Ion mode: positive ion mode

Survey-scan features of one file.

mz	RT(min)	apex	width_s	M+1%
141.959	0.62	1.2e2	7	-
158.964	0.63	6.4e1	5	-
111.009	0.70	2.8e2	5	-
151.036	0.70	1.3e2	5	-
524.900	0.70	1.2e2	3	-
109.998	0.71	7.9e2	3	-
223.987	0.71	5.1e2	5	-
182.960	0.71	4.3e2	5	-
640.879	0.71	4.0e2	3	-
200.972	0.71	3.5e2	4	-
112.006	0.71	2.9e2	4	-
639.879	0.71	2.9e2	3	-
641.877	0.71	2.8e2	3	-
213.915	0.71	2.8e2	4	-
671.829	0.71	2.5e2	3	58
669.829	0.71	2.5e2	4	-
382.927	0.71	2.3e2	4	-
642.870	0.71	2.1e2	4	-
670.833	0.71	1.9e2	3	-
384.927	0.71	1.8e2	4	-
114.988	0.71	1.6e2	4	-
268.947	0.71	1.6e2	5	-
383.927	0.71	1.4e2	4	-
183.965	0.71	1.4e2	4	-
128.020	0.71	1.4e2	5	-
201.974	0.71	1.2e2	3	-
231.926	0.71	1.1e2	4	-
415.877	0.71	1.1e2	3	-
410.919	0.71	1.0e2	4	-
112.969	0.71	9.8e1	4	-
526.896	0.71	9.8e1	3	-
385.919	0.71	8.9e1	4	-
644.850	0.71	7.7e1	4	-
296.944	0.71	6.9e1	4	-
525.896	0.71	6.6e1	4	-
140.961	0.72	2.7e2	5	19
184.960	0.72	1.6e2	3	18
202.972	0.72	1.3e2	3	-
700.788	0.72	8.8e1	4	61
612.883	0.72	7.9e1	3	-
255.944	0.72	7.3e1	4	-
269.952	0.72	7.1e1	4	-
413.881	0.73	1.8e2	4	-
224.991	0.73	1.8e2	4	-
299.897	0.73	9.9e1	4	-
270.944	0.73	7.8e1	4	-
458.765	0.78	4.3e2	3	-
274.875	0.78	4.2e2	3	-
544.725	0.78	2.9e2	3	-
442.793	0.78	2.8e2	3	-
460.765	0.78	2.1e2	4	-
528.748	0.78	1.7e2	2	-
190.912	0.78	1.6e2	3	-
208.885	0.79	4.6e2	3	-
616.670	0.79	1.9e2	3	-
700.630	0.79	1.9e2	2	-
618.671	0.79	1.5e2	3	-
800.562	0.79	1.4e2	3	-
294.845	0.79	1.0e2	3	-
374.809	0.79	9.1e1	3	-
290.844	0.79	2.6e3	3	-
206.880	0.79	1.6e3	3	-
122.922	0.79	1.0e3	3	-
292.846	0.79	8.4e2	3	-
124.923	0.79	2.0e2	3	-
634.643	0.79	1.4e2	3	-
792.557	0.79	1.1e2	3	-
974.465	0.79	8.2e1	2	-
982.465	0.79	6.7e1	3	-
112.897	0.81	4.8e2	2	-
222.029	0.82	2.8e2	2	-
175.118	0.82	2.7e2	3	-
185.032	0.83	5.4e2	2	-
171.018	0.83	2.3e2	2	-
446.753	0.83	1.2e2	3	-
348.775	0.83	8.7e1	3	-
174.895	0.84	2.1e2	5	-
310.829	0.84	1.4e2	4	-
105.111	0.84	1.1e2	2	-
130.046	0.85	4.6e2	3	9
147.077	0.85	2.5e2	4	-
305.134	0.85	8.6e1	3	-
120.065	0.85	6.7e1	3	-
102.054	0.85	1.3e2	3	-
219.026	0.86	2.5e2	4	-
215.019	0.86	2.5e2	3	-
104.069	0.86	1.9e2	2	-
203.052	0.87	8.3e1	3	-
455.109	0.89	1.5e3	2	-
456.118	0.89	2.5e2	2	-
457.113	0.89	2.1e2	3	-
439.140	0.89	1.0e2	3	-
197.008	0.89	8.6e1	2	-
138.051	0.90	4.5e2	3	-
543.125	0.92	6.1e2	3	24
335.062	0.92	4.3e2	3	-
490.176	0.92	2.6e2	4	-
276.119	0.92	2.4e2	3	-
489.191	0.92	1.6e2	3	-
279.050	0.92	1.3e2	3	-
145.049	0.92	1.1e2	3	-
476.163	0.92	9.8e1	4	-
348.065	0.93	1.1e3	2	-
263.014	0.93	4.1e2	8	-
127.038	0.93	2.0e2	3	-
343.124	0.93	1.9e2	2	-
325.041	0.93	1.8e2	2	-
1065.308	0.93	1.8e2	3	48
349.072	0.93	1.8e2	2	-
707.209	0.93	1.5e2	3	-
123.055	0.93	1.3e2	2	-
261.039	0.93	1.3e2	3	-
643.157	0.93	1.1e2	3	-
384.086	0.93	9.5e1	5	-
514.124	0.93	9.2e1	3	-
690.181	0.93	9.2e1	2	-
161.091	0.93	8.6e1	4	-
738.146	0.93	8.1e1	3	-
1408.417	0.93	7.9e1	4	-
381.059	0.94	3.5e3	3	-
382.077	0.94	8.3e2	6	-
383.077	0.94	6.6e2	5	-
365.101	0.94	6.0e2	4	-
723.189	0.94	4.9e2	4	24
484.112	0.94	1.6e2	3	-
613.152	0.94	1.3e2	4	-
366.109	0.94	9.7e1	3	-
130.050	0.94	8.8e1	6	-
460.198	0.95	3.0e2	3	-
1201.223	0.96	6.8e1	4	-
517.003	0.96	1.7e2	7	-
859.112	0.96	8.6e1	6	-
118.085	0.97	2.8e2	4	-
280.945	0.98	8.8e1	4	-
242.988	0.99	3.7e2	4	-
277.031	0.99	1.5e2	9	-
118.085	1.32	2.6e2	3	10
152.056	1.32	7.7e1	4	-
348.064	1.33	1.1e3	4	-
349.074	1.33	1.8e2	3	-
484.112	1.33	1.7e2	3	-
146.093	1.33	1.1e2	2	-
277.031	1.33	1.0e2	2	-
136.062	1.33	6.7e1	3	-
185.008	1.34	1.4e2	3	-
133.033	1.43	1.1e2	7	-
150.058	1.44	1.4e2	7	-
242.989	1.50	1.9e2	4	-
169.013	1.50	1.6e2	4	-
227.014	1.50	6.5e1	5	-
449.974	1.50	6.3e1	4	-
437.973	1.51	2.0e2	4	-
393.980	1.52	2.3e2	4	21
129.018	1.53	1.9e2	5	-
139.002	1.53	1.6e2	5	-
111.007	1.53	7.0e1	3	-
409.020	1.53	6.5e1	4	-
440.982	1.53	6.4e1	5	-
337.088	1.56	1.6e2	5	37
123.042	1.81	4.6e2	4	-
322.081	1.82	4.1e2	3	28
643.163	1.82	3.4e2	2	26
514.126	1.82	8.5e1	2	-
130.050	1.82	8.4e1	3	-
323.085	1.82	8.1e1	5	39
330.057	1.83	1.3e2	2	-
332.133	1.84	2.0e2	3	-
229.157	1.84	7.0e1	6	-
113.037	1.85	8.5e1	3	-
182.075	1.89	6.1e2	2	-
613.151	1.89	5.5e2	3	26
165.051	1.89	4.7e2	8	-
136.074	1.89	2.8e2	5	-
123.044	1.89	1.3e2	4	-
147.044	1.89	1.0e2	5	-
355.074	1.89	9.2e1	3	-
269.160	1.89	7.4e1	3	-
289.972	1.89	6.5e1	4	-
307.076	1.89	5.0e2	4	23
484.114	1.89	1.5e2	3	-
101.022	1.89	1.4e2	6	8
346.051	1.89	1.4e2	4	12
308.085	1.89	1.3e2	4	-
183.083	1.89	9.1e1	5	-
166.059	1.89	7.7e1	9	-
407.993	1.90	9.3e1	3	-
346.056	1.91	1.2e2	5	-
241.156	1.91	6.8e1	6	-
348.069	1.96	3.3e2	3	15
136.060	1.99	3.5e2	3	-
269.107	2.00	3.4e2	4	17
132.095	2.05	6.2e2	3	-
152.057	2.05	1.3e2	3	-
133.106	2.05	9.4e1	4	-
346.109	2.11	1.1e2	4	-
334.159	2.13	1.4e2	3	-
229.155	2.17	1.2e2	6	-
261.144	2.19	9.9e1	3	-
189.121	2.32	7.0e1	3	-
247.128	2.46	1.3e2	2	-
167.091	2.55	2.0e2	4	-
121.085	2.55	1.9e2	3	-
149.058	2.55	8.1e1	3	11
131.049	2.56	1.1e2	3	-
384.104	2.64	6.8e1	4	-
203.139	2.66	8.8e1	3	-
281.149	2.68	1.4e2	4	-
220.115	2.71	5.1e2	2	-
221.122	2.71	6.8e1	4	-
308.089	2.72	8.0e1	4	-
219.133	2.73	2.2e2	3	-
308.094	2.78	6.8e1	6	-
158.960	2.82	8.4e1	3	-
219.049	2.85	1.0e2	4	-
203.139	2.86	1.7e2	3	-
233.150	2.86	1.6e2	3	-
219.052	2.86	1.2e2	7	-
474.169	2.93	6.0e2	3	25
243.135	2.94	9.2e1	2	-
298.096	3.04	1.3e2	3	-
501.123	3.07	1.6e2	3	-
231.170	3.09	1.2e2	3	-
235.142	3.10	2.5e2	3	-
229.155	3.12	1.1e2	9	-
448.189	3.15	8.3e2	3	26
700.151	3.15	7.6e1	4	-
205.095	3.20	4.6e2	3	-
189.073	3.20	2.1e2	3	-
206.101	3.20	8.6e1	3	-
146.061	3.20	6.5e1	4	-
307.168	3.24	1.2e2	4	-
561.237	3.28	3.2e2	3	34
261.143	3.34	8.8e1	3	-
265.154	3.34	7.3e1	3	-
231.170	3.35	2.9e2	3	-
611.164	3.52	8.1e1	2	-
438.188	3.58	8.2e1	4	-
295.127	3.59	7.4e1	3	-
693.070	3.61	1.7e2	4	34
613.128	3.61	1.3e2	3	33
581.139	3.62	3.9e3	3	31
580.136	3.62	9.1e1	2	-
1161.278	3.62	9.1e1	2	-
438.191	3.64	9.0e1	4	-
408.180	3.77	1.3e2	3	-
595.158	3.79	1.7e2	2	-
265.154	3.79	1.4e2	3	-
1741.414	3.80	1.9e2	3	100
680.072	3.80	7.3e1	4	68
582.148	3.81	3.4e3	4	24
1161.281	3.81	2.9e2	2	62
580.135	3.81	2.5e2	5	-
563.135	3.81	2.2e2	3	-
608.099	3.81	8.9e1	3	60
597.147	3.81	7.8e1	4	-
613.133	3.81	1.8e2	7	-
579.129	3.81	1.7e2	5	-
1214.194	3.81	1.3e2	4	96
607.595	3.81	7.0e1	4	-
406.164	3.86	8.7e1	11	27
581.137	3.87	4.9e3	4	-
245.186	3.87	2.7e2	2	-
634.057	3.87	8.2e1	7	52
568.166	3.89	8.1e1	3	-
565.143	3.90	4.1e3	2	33
233.086	3.90	1.3e2	3	-
547.138	3.90	1.1e2	3	-
209.153	3.92	7.2e1	3	-
612.159	3.93	2.0e3	3	26
449.104	3.93	2.0e2	3	31
664.070	3.93	1.4e2	3	-
643.148	3.93	1.1e2	3	-
665.076	3.94	1.2e2	3	-
1274.219	3.94	8.3e1	3	-
609.143	3.94	7.2e1	3	-
728.211	3.98	8.1e1	2	-
291.173	3.98	7.4e1	3	-
422.157	3.99	1.2e2	3	-
595.163	4.01	2.2e2	3	-
652.801	4.04	1.8e2	3	65
245.185	4.05	2.8e2	3	-
618.061	4.05	1.0e2	4	60
587.132	4.06	6.6e1	3	-
566.152	4.07	4.1e3	4	22
547.139	4.07	4.5e2	4	33
1693.443	4.07	3.8e2	2	87
1129.292	4.07	3.5e2	3	56
1182.211	4.07	1.4e2	3	105
565.717	4.07	1.2e2	4	-
592.107	4.07	6.9e1	3	58
1976.496	4.07	6.3e1	2	-
730.037	4.09	1.6e2	4	-
787.220	4.09	6.4e1	3	-
340.071	4.10	6.9e2	3	-
341.081	4.10	1.6e2	4	-
434.012	4.10	8.4e1	2	-
727.206	4.10	7.8e1	2	-
611.157	4.11	1.5e2	4	37
437.989	4.11	1.3e2	3	-
449.101	4.12	1.7e3	4	30
151.038	4.14	6.6e1	3	-
566.153	4.17	1.9e3	4	24
618.068	4.17	6.9e1	4	-
547.145	4.18	2.1e2	3	-
181.049	4.20	9.6e1	2	-
595.157	4.22	2.5e3	3	27
634.220	4.23	8.7e1	3	-
236.179	4.26	5.0e2	4	-
596.164	4.30	2.4e3	3	25
433.112	4.30	2.8e2	3	-
648.074	4.30	1.8e2	4	-
649.078	4.30	1.6e2	3	-
1242.235	4.30	1.1e2	3	96
536.224	4.30	6.4e1	3	-
480.218	4.35	8.5e2	3	29
130.967	4.35	6.9e1	17	-
179.071	4.39	1.1e2	3	-
757.192	4.40	3.4e3	3	38
787.200	4.42	5.2e3	4	34
482.233	4.42	6.8e2	3	21
463.120	4.42	1.5e2	3	-
626.175	4.43	2.6e3	3	26
679.091	4.43	1.1e2	3	31
819.196	4.43	6.3e1	3	-
678.087	4.44	1.2e2	4	-
535.139	4.46	7.1e2	3	-
480.220	4.46	7.6e2	3	27
496.219	4.50	7.9e1	3	-
482.235	4.51	3.6e2	3	-
483.246	4.52	9.6e1	6	-
801.214	4.52	8.3e1	3	33
683.137	4.53	1.5e3	3	34
653.128	4.53	2.1e2	3	-
682.134	4.53	7.9e1	4	-
279.169	4.55	2.0e2	5	-
433.110	4.57	3.5e2	4	-
787.198	4.59	7.7e1	5	39
757.189	4.59	6.7e1	2	-
347.167	4.62	6.3e1	3	-
233.081	4.65	7.3e1	3	-
503.186	4.66	1.1e3	3	28
339.069	4.66	3.8e2	2	-
311.126	4.66	3.2e2	3	-
341.138	4.66	2.8e2	2	19
538.222	4.66	1.8e2	3	-
520.191	4.66	1.6e2	4	38
358.143	4.66	1.5e2	4	30
340.077	4.66	9.5e1	2	-
323.128	4.67	2.2e2	2	-
757.195	4.67	2.2e2	3	-
593.143	4.67	1.6e2	3	23
147.042	4.70	3.4e2	3	-
331.153	4.70	1.3e2	3	24
165.055	4.70	9.9e1	3	-
463.119	4.72	5.7e2	4	-
464.130	4.73	1.2e2	3	-
449.105	4.74	2.2e2	3	22
655.186	4.76	6.5e1	4	-
339.074	4.77	2.2e2	4	-
321.060	4.79	2.3e2	3	-
802.222	4.85	4.2e3	4	27
147.045	4.86	1.2e2	4	-
741.194	4.87	2.9e3	3	35
493.129	4.88	7.9e2	3	24
331.078	4.88	7.5e2	3	26
177.055	4.88	1.2e2	4	11
771.188	4.89	1.1e4	2	-
772.209	4.89	4.0e3	4	27
824.122	4.89	9.4e1	3	-
825.129	4.90	9.6e1	3	41
655.182	4.92	6.2e2	4	31
347.077	4.92	1.9e2	3	22
509.126	4.92	9.4e1	4	-
207.066	4.96	6.8e1	3	-
355.115	4.98	7.3e1	3	-
182.192	4.98	7.1e1	4	-
130.969	4.99	6.6e1	28	-
671.178	5.00	2.0e2	2	-
347.076	5.00	1.3e2	2	-
347.082	5.01	9.3e1	4	-
569.312	5.03	9.7e1	3	-
639.185	5.04	1.3e3	3	-
130.966	5.08	6.9e1	8	-
347.076	5.10	1.4e2	3	-
509.127	5.10	1.1e2	2	-
577.151	5.11	6.5e2	3	32
625.172	5.12	5.0e2	3	-
741.196	5.14	3.7e2	3	-
569.183	5.15	9.3e1	2	-
801.214	5.16	2.2e2	3	44
771.206	5.18	4.6e2	4	47
209.153	5.23	7.7e1	3	-
353.085	5.25	5.4e2	3	-
859.185	5.27	1.2e3	3	37
891.177	5.28	9.9e1	3	-
829.179	5.30	1.7e2	6	-
493.118	5.31	4.0e3	3	-
985.253	5.31	8.3e2	2	49
495.140	5.31	3.3e2	5	20
331.082	5.31	1.0e2	4	-
